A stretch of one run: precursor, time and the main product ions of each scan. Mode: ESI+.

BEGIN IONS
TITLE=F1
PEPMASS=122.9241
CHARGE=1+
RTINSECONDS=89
55.9338 999
122.9227 325
55.9677 183
55.9806 89
END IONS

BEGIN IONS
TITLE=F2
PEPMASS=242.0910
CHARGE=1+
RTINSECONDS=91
196.8787 999
END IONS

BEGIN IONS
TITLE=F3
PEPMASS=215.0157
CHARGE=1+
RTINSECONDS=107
215.0179 999
182.9839 667
97.9666 347
133.0223 339
94.9633 222
184.9310 217
124.9886 163
198.0721 158
138.9605 99
183.0180 67
101.9656 45
183.0467 14
END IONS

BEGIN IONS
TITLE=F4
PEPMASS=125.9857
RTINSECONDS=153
40.9691 999
56.9646 267
120.0738 62
END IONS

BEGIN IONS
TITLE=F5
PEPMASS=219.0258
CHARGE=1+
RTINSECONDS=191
56.9645 999
41.0382 774
118.9208 605
84.9576 445
102.9430 379
96.0301 305
210.9206 296
105.9596 192
146.0843 168
118.9742 30
END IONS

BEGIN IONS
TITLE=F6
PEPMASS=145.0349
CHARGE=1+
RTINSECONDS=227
62.9819 999
104.0086 562
60.9865 208
117.0605 54
84.0809 37
134.9592 32
63.0119 21
53.9381 21
END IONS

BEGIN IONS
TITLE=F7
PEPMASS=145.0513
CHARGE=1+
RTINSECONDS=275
62.9819 999
104.0083 348
117.0569 338
90.0453 178
145.0523 61
96.9949 33
62.9290 32
60.9854 25
END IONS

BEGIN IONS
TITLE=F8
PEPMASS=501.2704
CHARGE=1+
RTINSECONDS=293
190.0862 999
159.0676 597
175.0622 542
160.0406 124
132.0449 37
147.0681 34
174.0541 34
158.0602 34
144.0429 21
145.0524 21
116.0492 21
END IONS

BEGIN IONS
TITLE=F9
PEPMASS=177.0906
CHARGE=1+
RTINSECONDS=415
149.0949 999
177.0889 953
121.1006 838
69.0330 732
107.0486 655
91.0544 579
109.0275 550
131.0847 494
79.0539 460
100.9557 361
55.0165 350
133.0649 346
41.0377 345
160.0361 322
131.0009 293
83.0477 284
159.0794 279
60.0439 260
121.0642 259
116.0613 244
57.0695 235
93.0693 229
END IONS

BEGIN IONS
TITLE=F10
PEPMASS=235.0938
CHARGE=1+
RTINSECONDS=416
235.0930 999
193.9733 939
END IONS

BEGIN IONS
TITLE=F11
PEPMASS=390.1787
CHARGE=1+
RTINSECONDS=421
67.0019 999
169.0508 519
93.0698 324
188.9145 322
120.0431 317
185.0805 256
95.1232 44
67.0264 28
END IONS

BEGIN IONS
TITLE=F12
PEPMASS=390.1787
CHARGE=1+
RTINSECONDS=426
134.0962 999
255.1113 769
199.0847 516
81.0182 451
184.0744 358
135.0992 250
276.0439 212
67.0017 181
205.0201 164
66.0314 156
344.7202 119
312.7941 103
120.0776 82
148.0466 50
340.0588 37
300.0377 30
247.1383 28
134.1475 27
199.1262 26
255.1718 20
END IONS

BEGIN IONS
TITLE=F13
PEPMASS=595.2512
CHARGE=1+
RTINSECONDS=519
462.1997 999
345.1558 284
430.1750 228
230.0800 183
390.1795 171
223.0835 126
273.1198 118
402.1779 105
212.0648 88
197.1030 66
195.0902 64
368.0474 53
378.1220 52
184.0712 52
108.0037 50
563.2293 49
185.0840 47
109.0115 46
132.0794 42
243.1076 41
241.0915 36
418.1736 35
END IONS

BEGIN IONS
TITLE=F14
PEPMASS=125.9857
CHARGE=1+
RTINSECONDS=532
40.9688 999
56.9647 313
41.1118 203
41.0408 60
END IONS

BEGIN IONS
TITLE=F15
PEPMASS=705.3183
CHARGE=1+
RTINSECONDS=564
318.1600 999
346.1543 754
705.3173 405
157.0760 376
134.0965 289
360.1708 163
171.0915 91
332.1770 82
144.0794 80
344.1387 50
319.1610 44
145.0744 44
255.0993 43
269.1185 40
358.1591 37
162.0901 33
130.0656 33
487.2085 31
185.0702 30
133.0743 27
259.1214 27
443.1922 23
END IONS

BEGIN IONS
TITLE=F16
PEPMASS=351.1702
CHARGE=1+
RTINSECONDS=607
134.0966 999
120.0807 206
162.0908 165
119.0723 22
END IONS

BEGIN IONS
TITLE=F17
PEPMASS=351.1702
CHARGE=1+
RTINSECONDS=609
134.0966 999
120.0805 187
162.0914 143
END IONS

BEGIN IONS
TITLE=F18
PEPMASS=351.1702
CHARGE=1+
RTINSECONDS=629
134.0965 999
120.0803 180
162.0908 129
END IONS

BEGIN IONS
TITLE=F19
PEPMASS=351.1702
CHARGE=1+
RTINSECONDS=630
134.0966 999
120.0809 167
162.0913 108
END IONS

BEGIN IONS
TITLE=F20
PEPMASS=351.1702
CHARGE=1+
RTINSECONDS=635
134.0967 999
120.0807 185
162.0914 124
END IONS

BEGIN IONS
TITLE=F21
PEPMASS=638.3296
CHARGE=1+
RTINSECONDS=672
638.3304 999
610.3386 170
570.2648 94
180.0660 56
439.1918 54
247.1712 42
634.5211 30
542.2819 29
359.1495 28
412.2069 25
476.8236 25
488.2224 24
297.1237 22
241.1059 21
383.2881 20
476.3260 17
511.2668 17
341.1302 16
634.4745 16
620.3115 15
352.0598 15
441.2100 10
END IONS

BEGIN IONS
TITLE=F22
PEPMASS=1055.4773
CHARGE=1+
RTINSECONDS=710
1055.4768 999
688.2891 759
689.2945 161
705.1987 55
584.7318 32
1048.9426 31
689.1035 26
134.0986 24
667.0226 24
688.5953 23
1049.9923 18
END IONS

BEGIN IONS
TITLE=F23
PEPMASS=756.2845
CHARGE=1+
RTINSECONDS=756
756.2840 999
556.8163 150
351.7617 101
248.0271 96
281.0156 65
752.2249 63
537.2324 63
596.7347 48
576.4235 42
421.7545 22
576.6726 21
642.3951 17
698.9169 13
END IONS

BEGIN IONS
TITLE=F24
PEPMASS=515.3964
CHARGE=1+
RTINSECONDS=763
350.2585 999
350.7599 342
515.3966 311
350.3518 26
END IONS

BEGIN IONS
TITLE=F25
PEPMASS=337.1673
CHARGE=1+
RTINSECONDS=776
337.1659 999
225.0413 192
335.1514 180
170.9946 151
253.0727 76
255.0879 47
154.9997 41
257.1360 39
196.1111 39
156.9775 30
333.1359 30
335.3031 28
200.0675 28
213.0425 26
239.0573 25
273.2599 24
195.0996 23
281.0444 21
153.0212 16
237.0370 16
294.3366 15
159.0463 15
END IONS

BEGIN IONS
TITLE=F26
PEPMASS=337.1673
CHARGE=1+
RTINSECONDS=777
185.0105 999
156.9799 827
170.9949 774
153.0216 598
211.0258 592
239.0568 513
165.0200 472
200.0728 391
201.0748 377
337.1625 366
225.0423 329
182.9950 307
98.0613 288
193.0492 249
55.0534 227
243.1200 209
136.9904 179
177.0209 152
126.0904 149
171.1932 138
241.1023 136
319.3149 129
END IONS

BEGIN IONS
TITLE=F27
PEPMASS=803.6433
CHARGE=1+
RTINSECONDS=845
803.6441 999
525.4189 819
187.1229 134
589.8165 57
590.0174 40
END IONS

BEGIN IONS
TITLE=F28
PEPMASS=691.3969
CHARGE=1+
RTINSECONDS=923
282.9770 999
647.4813 900
505.2634 685
691.3885 663
407.0167 465
623.5428 131
322.0545 71
647.5771 59
279.2338 35
505.3704 28
END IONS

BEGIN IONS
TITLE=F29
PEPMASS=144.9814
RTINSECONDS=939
62.9282 999
103.9548 285
END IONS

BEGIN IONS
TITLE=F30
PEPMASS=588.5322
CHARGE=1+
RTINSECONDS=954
588.5297 999
425.3249 392
END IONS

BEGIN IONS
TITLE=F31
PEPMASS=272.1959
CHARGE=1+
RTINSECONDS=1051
272.1957 999
185.1276 179
86.0602 103
END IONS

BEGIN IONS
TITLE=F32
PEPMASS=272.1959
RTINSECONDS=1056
272.1965 999
185.1289 116
185.1699 12
87.9097 9
END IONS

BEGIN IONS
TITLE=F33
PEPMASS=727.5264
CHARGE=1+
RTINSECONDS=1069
727.5297 999
409.3144 38
END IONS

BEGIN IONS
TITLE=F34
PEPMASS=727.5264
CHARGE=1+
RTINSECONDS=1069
727.5263 999
59.0602 209
686.4291 191
496.0445 18
END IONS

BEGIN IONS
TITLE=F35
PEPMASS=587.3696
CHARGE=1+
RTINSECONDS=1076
587.3710 999
198.1375 579
193.0814 374
499.3827 180
193.1156 27
END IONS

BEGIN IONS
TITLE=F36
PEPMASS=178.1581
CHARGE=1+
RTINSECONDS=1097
178.1604 999
74.0595 337
134.0951 253
136.1086 161
149.1842 62
149.1712 12
163.1368 7
END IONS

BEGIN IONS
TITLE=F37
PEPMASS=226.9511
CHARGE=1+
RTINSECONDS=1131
90.9757 999
142.9904 118
210.0945 104
186.0084 88
100.9648 65
99.9667 40
END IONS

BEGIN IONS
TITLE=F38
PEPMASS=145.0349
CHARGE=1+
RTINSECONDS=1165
104.0087 999
96.9607 172
62.9817 125
103.9551 121
55.9342 50
62.9289 24
73.9442 23
END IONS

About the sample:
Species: Aspergillus section Flavi
Instrument: Agilent Quadrupole Time-of-Flight LC/MS
Study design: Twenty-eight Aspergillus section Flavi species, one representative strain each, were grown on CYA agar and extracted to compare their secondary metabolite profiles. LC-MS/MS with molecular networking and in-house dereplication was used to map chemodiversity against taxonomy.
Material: agar culture plugs
Medium: Czapek yeast agar (CYA)
Time: 7 days
Extract: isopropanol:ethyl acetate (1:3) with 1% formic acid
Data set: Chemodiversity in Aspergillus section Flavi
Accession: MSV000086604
